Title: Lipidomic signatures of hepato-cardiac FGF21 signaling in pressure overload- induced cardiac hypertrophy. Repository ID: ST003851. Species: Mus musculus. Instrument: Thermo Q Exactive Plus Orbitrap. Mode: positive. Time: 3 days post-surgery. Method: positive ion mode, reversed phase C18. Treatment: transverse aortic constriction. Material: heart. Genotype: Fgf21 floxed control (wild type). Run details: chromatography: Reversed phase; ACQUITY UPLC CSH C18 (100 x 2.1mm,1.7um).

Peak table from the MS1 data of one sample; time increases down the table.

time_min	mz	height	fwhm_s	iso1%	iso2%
13.38	916.6780	1.9e6	6	56	-
13.38	718.6108	1.7e6	11	46	11
13.38	850.6679	1.0e6	8	56	16
13.38	391.2835	4.6e5	28	23	-
13.38	778.5902	4.4e5	56	61	-
13.38	478.3886	2.9e5	23	-	-
13.38	876.6829	2.6e5	7	-	-
13.38	798.6371	2.4e5	10	-	-
13.38	830.5689	2.1e5	33	73	-
13.38	794.6421	1.6e5	21	-	-
13.38	794.6059	1.3e5	23	-	-
13.38	458.4199	9.7e4	26	-	-
13.38	529.4140	7.5e4	100	-	-
13.41	758.2220	1.2e6	6	70	48
13.41	1408.9526	5.8e5	5	-	-
13.41	744.6268	5.1e5	13	-	-
13.44	845.7205	1.1e6	9	64	-
13.44	313.2729	4.3e5	9	-	-
13.44	515.5376	2.7e5	32	-	-
13.44	577.5185	2.3e5	7	-	-
13.44	170.0963	1.1e5	164	-	-
13.44	358.2219	7.3e4	46	-	-
13.46	800.6515	1.8e6	11	49	15
13.46	819.6924	9.7e5	7	53	-
13.46	604.6022	4.4e5	11	48	-
13.46	825.6222	3.7e5	11	51	-
13.46	630.6183	2.0e5	13	-	-
13.46	770.6447	1.6e5	15	-	-
13.49	874.7000	1.4e6	9	50	-
13.49	688.5875	1.4e6	9	-	-
13.49	341.3043	1.1e6	7	-	-
13.49	339.2887	9.4e5	7	-	-
13.49	848.6844	4.5e5	9	51	-
13.49	542.5657	2.5e5	34	44	-
13.49	1189.7644	1.1e5	9	-	-
13.49	165.0909	6.8e4	94	-	-
13.53	424.4870	8.4e5	37	27	-
13.53	839.6988	6.5e5	8	-	-
13.53	838.6287	6.1e5	11	48	-
13.53	643.5271	5.6e5	8	-	-
13.53	603.5345	4.2e5	6	-	-
13.53	818.6053	3.2e5	15	-	-
13.53	601.5189	1.8e5	11	-	-
13.53	836.6132	1.5e5	13	-	-
13.53	1206.7906	1.0e5	7	101	-
13.53	668.6186	8.6e4	56	-	-
13.56	848.6152	8.8e5	6	-	-
13.56	892.6776	6.3e5	10	59	-
13.56	582.5930	1.4e5	63	-	-
13.59	788.6181	1.1e6	29	-	-
13.59	866.6631	8.3e5	8	58	-
13.59	337.2730	2.8e5	6	-	-
13.59	846.6209	2.6e5	15	-	-
13.59	762.6375	2.4e5	12	48	-
13.59	596.6091	2.2e5	45	-	-
13.59	180.1381	1.5e5	77	-	-
13.63	758.6064	1.5e6	8	-	-
13.63	832.6643	5.7e5	9	-	-
13.63	638.6083	1.9e5	56	42	-
13.63	756.6355	1.7e5	11	-	-
13.63	728.5962	1.7e5	9	-	-
13.63	372.3466	7.1e4	47	-	-
13.66	642.5798	1.7e6	8	-	-
13.66	746.6085	1.3e6	8	53	-
13.66	868.6788	1.1e6	9	54	18
13.66	800.6169	9.2e5	8	-	-
13.66	694.4958	2.1e5	30	-	-
13.66	787.6064	1.9e5	21	-	-
13.66	744.5907	1.8e5	41	-	-
13.66	512.5035	1.1e5	55	-	-
13.70	824.6162	1.4e6	5	50	-
13.70	811.6656	4.3e5	9	53	-
13.70	851.6350	3.1e5	7	-	-
13.70	864.6447	1.5e5	17	-	-
13.70	634.4528	7.1e4	22	-	-
13.70	327.0080	6.9e4	48	-	-
13.73	904.6786	3.6e5	8	-	-
13.73	909.7074	3.0e5	7	-	-
13.73	732.6266	2.1e5	16	42	-
13.73	669.5426	1.8e5	10	-	-
13.73	849.6806	1.7e5	5	-	-
13.73	706.6345	1.7e5	10	-	-
13.73	778.5539	1.3e5	51	-	-
13.74	473.2645	1.7e5	77	-	-
13.74	900.7164	1.1e5	5	-	-
13.74	597.6126	9.5e4	37	-	-
13.74	343.2949	8.4e4	19	-	-
13.74	892.6545	8.2e4	6	-	-
13.74	758.6427	7.4e4	10	-	-
13.74	167.1065	6.9e4	17	-	-
13.77	833.7095	1.4e6	6	54	14
13.77	859.7376	5.6e5	5	47	-
13.77	540.5349	1.5e5	62	-	-
13.77	902.6989	1.3e5	6	-	-
13.77	840.6448	1.3e5	7	-	-
13.77	626.6471	9.7e4	64	-	-
13.79	830.6625	9.6e5	9	51	-
13.79	804.6478	5.1e5	10	53	-
13.79	721.5070	4.7e5	32	46	-
13.79	858.6371	3.0e5	4	-	-
13.79	894.6918	1.3e5	20	-	-
13.79	824.1669	1.1e5	5	-	-
13.81	680.7030	1.3e6	9	46	10
13.81	593.5981	1.1e6	9	43	8
13.81	832.6210	8.4e5	5	53	-
13.81	638.6559	6.8e5	42	43	9
13.81	694.7187	6.8e5	9	46	-
13.81	808.6213	4.6e5	6	52	-
13.81	651.6510	3.2e5	7	32	-
13.81	876.6846	1.3e5	6	-	-
13.81	618.6189	1.1e5	10	-	-
13.81	326.3778	7.6e4	110	-	-
13.81	666.4640	7.4e4	42	-	-
13.81	346.3462	6.9e4	18	-	-
13.83	862.6315	2.7e5	5	-	-
13.83	908.6437	1.5e5	11	49	-
13.83	522.5970	1.0e5	47	-	-
13.83	708.4957	8.5e4	20	-	-
13.83	728.6042	8.1e4	12	-	-
13.83	881.6232	7.8e4	8	-	-
13.83	779.5574	7.6e4	18	-	-
13.83	172.1523	6.8e4	35	-	-
13.85	666.6399	8.7e5	5	40	-
13.85	753.5685	2.0e5	42	-	-
13.87	695.4994	9.3e4	48	-	-
13.87	742.6198	9.0e4	50	-	-
13.87	380.2637	6.9e4	18	-	-
13.89	722.5273	1.5e6	37	-	-
13.89	640.6244	1.4e6	9	43	-
13.89	695.7030	1.3e6	4	46	-
13.89	630.5798	1.1e6	4	-	-
13.89	709.7184	1.1e6	4	-	-
13.89	708.5117	1.1e6	37	48	13
13.89	666.6512	9.2e5	6	43	-
13.89	680.5825	5.7e5	4	-	-
13.89	652.6358	5.5e5	4	-	-
13.89	852.6460	1.1e5	8	-	-
13.89	740.6403	1.0e5	6	-	-
13.89	714.5882	8.6e4	39	-	-
13.91	776.6529	1.6e6	12	49	12
13.91	798.6823	1.4e6	5	51	-
13.91	732.5908	1.3e6	6	42	-
13.91	832.2404	8.4e5	5	-	-
13.91	596.5979	7.0e5	6	36	-
13.91	820.6637	7.0e5	7	-	-
13.91	736.5430	4.1e5	59	52	-
13.91	780.5877	3.9e5	8	49	-
13.91	211.1933	2.9e5	14	-	-
13.91	754.5728	2.3e5	8	-	-
13.91	810.6380	1.9e5	14	-	-
13.91	662.6061	1.5e5	6	-	-
13.91	824.6506	1.0e5	11	-	-
13.91	213.1903	9.3e4	19	-	-
13.94	802.6696	1.3e6	11	51	12
13.94	830.7073	7.2e5	6	-	-
13.94	550.6283	4.7e5	66	-	-
13.94	852.6875	3.0e5	8	-	-
13.94	784.6222	2.3e5	15	-	-
13.94	685.4357	1.0e5	20	-	-
13.94	798.6357	9.5e4	8	-	-
13.97	721.7183	2.0e6	7	53	-
13.97	735.7339	1.5e6	7	50	-
13.97	656.5944	1.5e6	7	-	-
13.97	692.6664	1.4e6	7	47	-
13.97	624.6402	1.2e6	43	41	-
13.97	678.6506	8.1e5	7	-	-
13.97	723.5306	6.7e5	38	27	-
13.97	693.6870	5.8e5	7	-	-
13.97	680.4803	5.1e5	59	43	-
13.97	856.6783	4.8e5	8	49	-
13.97	838.6318	3.7e5	6	-	-
13.97	808.6216	3.4e5	7	-	-
13.97	707.4913	2.0e5	37	-	-
13.97	676.6714	1.8e5	45	-	-
13.97	748.5425	9.5e4	79	-	-
13.97	878.7001	6.9e4	7	-	-
13.99	918.6940	1.1e6	7	55	18
13.99	804.7043	5.6e5	7	-	-
14.01	760.6216	1.1e6	8	50	12
14.01	841.7144	8.8e5	6	50	-
14.01	551.6317	2.0e5	59	-	-
14.01	782.6045	1.8e5	5	-	-
14.01	651.5346	1.1e5	16	-	-
14.01	162.1276	9.3e4	171	-	-
14.01	625.6325	8.3e4	10	-	-
14.03	746.6419	1.7e5	13	-	-
14.03	690.6872	9.3e4	53	-	-
14.03	772.6586	7.1e4	6	-	-
14.03	668.6937	6.9e4	35	-	-
14.05	772.6238	2.0e6	4	-	-
14.05	786.6396	2.0e6	5	56	-
14.05	818.6631	1.3e6	9	54	-
14.05	184.0731	1.3e6	7	-	-
14.05	666.6031	1.1e6	5	45	-
14.05	785.6200	1.0e6	5	-	-
14.05	537.5353	6.6e5	64	36	-
14.05	828.6833	6.4e5	5	45	-
14.05	640.5874	6.3e5	6	49	-
14.05	873.7523	4.5e5	5	54	-
14.05	749.5482	4.2e5	5	-	-
